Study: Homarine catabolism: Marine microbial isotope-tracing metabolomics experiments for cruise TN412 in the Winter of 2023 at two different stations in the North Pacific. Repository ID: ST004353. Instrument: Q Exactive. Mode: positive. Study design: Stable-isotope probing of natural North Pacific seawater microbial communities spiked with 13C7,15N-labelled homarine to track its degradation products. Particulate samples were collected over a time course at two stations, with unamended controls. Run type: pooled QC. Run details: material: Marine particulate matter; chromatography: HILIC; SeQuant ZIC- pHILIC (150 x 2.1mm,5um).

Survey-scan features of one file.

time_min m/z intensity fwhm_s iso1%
4.89 148.087 6.1e4 6 -
4.89 135.067 6.0e4 8 -
4.89 87.092 5.8e4 5 -
4.89 143.082 5.4e4 6 -
4.89 85.040 4.8e4 6 -
4.89 219.134 4.4e4 5 -
4.89 99.092 4.4e4 5 -
4.89 195.088 4.3e4 33 -
4.89 233.112 3.8e4 10 -
4.89 173.081 3.5e4 7 -
4.89 141.113 3.5e4 6 -
4.89 206.140 3.3e4 17 -
4.89 121.076 3.2e4 7 -
4.90 445.165 3.8e4 74 -
4.90 139.123 3.2e4 59 -
4.92 132.102 5.2e4 24 -
4.92 152.047 3.9e4 148 -
4.93 277.095 2.8e4 39 -
4.95 339.345 2.8e5 338 -
4.98 89.060 3.5e4 44 -
4.99 127.033 3.0e4 29 -
5.02 405.199 3.2e4 33 -
5.02 506.040 3.1e4 23 -
5.04 355.368 3.4e4 11 -
5.07 104.107 4.4e4 5 -
5.07 78.956 3.6e4 70 -
5.07 256.059 3.1e4 43 -
5.08 214.064 2.1e5 51 11
5.08 269.100 1.5e5 28 -
5.08 270.098 5.1e4 25 -
5.08 153.139 4.0e4 14 -
5.08 270.111 3.7e4 30 -
5.08 251.160 3.6e4 20 -
5.08 213.094 3.3e4 21 -
5.10 96.089 3.5e5 21 -
5.10 151.087 3.6e4 8 -
5.10 150.027 3.1e4 79 -
5.12 149.092 3.2e4 15 -
5.13 269.108 1.8e5 27 -
5.13 85.051 1.1e5 10 -
5.15 112.421 3.9e4 18 -
5.15 188.038 2.8e4 14 -
5.16 96.056 3.0e4 13 -
5.18 112.062 4.2e4 13 -
5.18 384.358 3.5e4 77 -
5.18 304.248 2.8e4 20 -
5.19 112.175 4.8e4 8 -
5.19 266.007 3.3e4 28 -
5.22 270.104 3.3e4 18 -
5.22 138.103 2.8e4 18 -
5.24 258.170 5.8e4 29 -
5.25 112.051 5.3e4 9 -
5.27 156.102 3.1e4 10 -
5.30 96.045 6.5e4 23 -
5.31 88.051 4.1e4 37 -
5.31 108.081 3.2e4 78 -
5.33 163.098 3.3e4 11 -
5.33 431.100 3.0e4 20 -
5.34 474.201 3.4e4 13 -
5.36 329.280 3.8e4 58 -
5.37 137.059 2.5e5 19 -
5.37 386.042 1.1e5 17 -
5.37 147.113 8.3e4 18 -
5.37 119.036 3.4e4 17 -
5.37 316.188 3.4e4 30 -
5.37 112.200 3.1e4 50 -
5.37 167.107 2.9e4 43 -
5.37 285.200 2.9e4 49 -
5.39 198.080 1.2e5 17 -
5.39 146.064 5.7e4 18 -
5.39 118.123 3.4e4 29 -
5.42 82.014 2.8e4 53 -
5.44 213.094 3.7e4 6 -
5.44 112.050 3.3e4 21 -
5.44 405.199 3.0e4 34 -
5.45 62.982 7.8e4 12 -
5.45 199.181 4.1e4 23 -
5.48 366.373 3.1e4 53 -
5.50 365.207 4.2e4 97 -
5.50 150.027 3.4e4 32 -
5.51 86.061 3.5e5 149 -
5.51 111.056 3.5e5 4 -
5.51 195.124 3.4e5 4 -
5.51 233.114 3.1e5 7 -
5.51 209.103 3.1e5 5 -
5.51 195.088 2.9e5 6 -
5.51 135.067 2.5e5 5 -
5.51 123.056 2.5e5 7 -
5.51 99.092 2.4e5 6 -
5.51 100.051 2.3e5 4 -
5.51 81.045 1.8e5 53 -
5.51 219.135 1.8e5 7 -
5.51 89.071 1.8e5 4 -
5.51 157.097 1.7e5 5 -
5.51 87.056 1.7e5 4 -
5.51 75.056 1.6e5 80 -
5.51 100.040 1.5e5 4 -
5.51 129.066 1.5e5 7 -
5.51 262.142 1.5e5 7 -
5.51 144.077 1.5e5 5 -
5.51 111.067 1.4e5 4 -
5.51 217.108 1.3e5 4 -
5.51 230.140 1.1e5 4 -
5.51 191.129 1.1e5 7 -
5.51 228.124 1.1e5 5 -
5.51 257.151 1.0e5 4 -
5.51 69.045 1.0e5 4 -
5.51 141.102 1.0e5 4 -
5.51 111.080 9.4e4 7 -
5.51 202.180 9.1e4 5 -
5.51 93.045 8.2e4 5 -
5.51 279.158 7.9e4 4 -
5.51 117.102 7.3e4 7 -
5.51 115.050 5.3e4 13 -
5.51 268.139 4.7e4 18 -
5.51 251.161 4.2e4 7 -
5.53 310.926 5.2e4 20 -
5.53 352.072 2.8e4 22 -
5.54 256.263 2.2e5 315 -
5.54 217.089 3.7e4 68 -
5.56 158.081 3.8e4 87 -
5.56 164.136 3.3e4 35 -
5.56 243.207 2.9e4 8 -
5.58 112.421 4.3e4 23 -
5.59 62.061 2.9e5 62 -
5.61 96.081 7.8e4 52 -
5.62 98.097 1.4e5 124 -
5.62 191.070 4.5e4 23 -
5.62 159.030 3.4e4 20 -
5.64 62.982 5.1e4 11 -
5.64 108.081 3.0e4 7 -
5.67 241.003 6.8e4 57 -
5.67 194.139 3.0e4 20 -
5.68 329.280 3.6e4 41 -
5.68 355.368 3.5e4 55 -
5.68 340.267 2.8e4 7 -
5.73 277.095 3.6e4 29 -
5.76 151.098 3.5e5 4 -
5.76 149.082 3.4e5 5 -
5.76 175.098 3.2e5 6 -
5.76 163.098 3.0e5 4 -
5.76 164.093 2.9e5 4 -
5.76 108.056 2.3e5 5 -
5.76 152.082 2.3e5 4 -
5.76 98.097 2.2e5 42 -
5.76 138.066 2.2e5 4 -
5.76 126.066 2.2e5 4 -
5.76 166.098 2.1e5 4 -
5.76 165.114 1.8e5 4 -
5.76 117.066 1.7e5 4 -
5.76 156.077 1.6e5 6 -
5.76 209.103 1.6e5 4 -
5.76 102.067 1.5e5 4 -
5.76 148.087 1.3e5 4 -
5.76 127.087 1.3e5 4 -
5.76 139.098 1.2e5 5 -
5.76 109.076 1.2e5 4 -
5.76 128.082 1.2e5 5 -
5.76 233.113 1.2e5 7 -
5.76 195.088 1.1e5 5 -
5.76 195.123 1.1e5 5 -
5.76 111.092 1.1e5 4 -
5.76 143.082 1.0e5 5 -
5.76 173.082 1.0e5 7 -
5.76 236.114 9.9e4 5 -
5.76 87.092 9.8e4 5 -
5.76 139.087 9.8e4 4 -
5.76 115.087 9.3e4 5 -
5.76 100.051 9.3e4 5 -
5.76 153.077 9.2e4 5 -
5.76 126.103 8.7e4 3 -
5.76 96.056 7.9e4 4 -
5.76 138.103 7.7e4 5 -
5.76 123.056 7.5e4 8 -
5.76 219.134 7.5e4 5 -
5.76 69.045 7.2e4 5 -
5.76 230.140 7.0e4 5 -
5.76 107.061 6.7e4 7 -
5.76 72.045 5.5e4 5 -
5.76 144.077 5.2e4 6 -
5.76 128.071 3.1e4 15 -
5.79 112.062 3.3e4 37 -
5.81 282.030 4.1e4 37 -
5.82 383.217 7.4e4 119 -
5.82 112.175 5.7e4 26 -
5.82 112.051 4.6e4 8 -
5.82 112.024 3.2e4 26 -
5.84 135.121 5.4e4 40 -
5.84 226.053 3.2e4 8 -
5.85 352.072 3.4e4 29 -
5.85 362.899 3.4e4 9 -
5.85 420.006 3.4e4 14 -
5.85 420.145 3.3e4 15 -
5.85 266.007 3.3e4 19 -
5.85 489.009 3.1e4 12 -
5.87 123.941 5.0e4 17 -
5.87 213.094 4.3e4 7 -
5.87 112.420 3.7e4 4 -
5.87 191.111 2.8e4 7 -
5.89 163.075 4.0e4 49 -
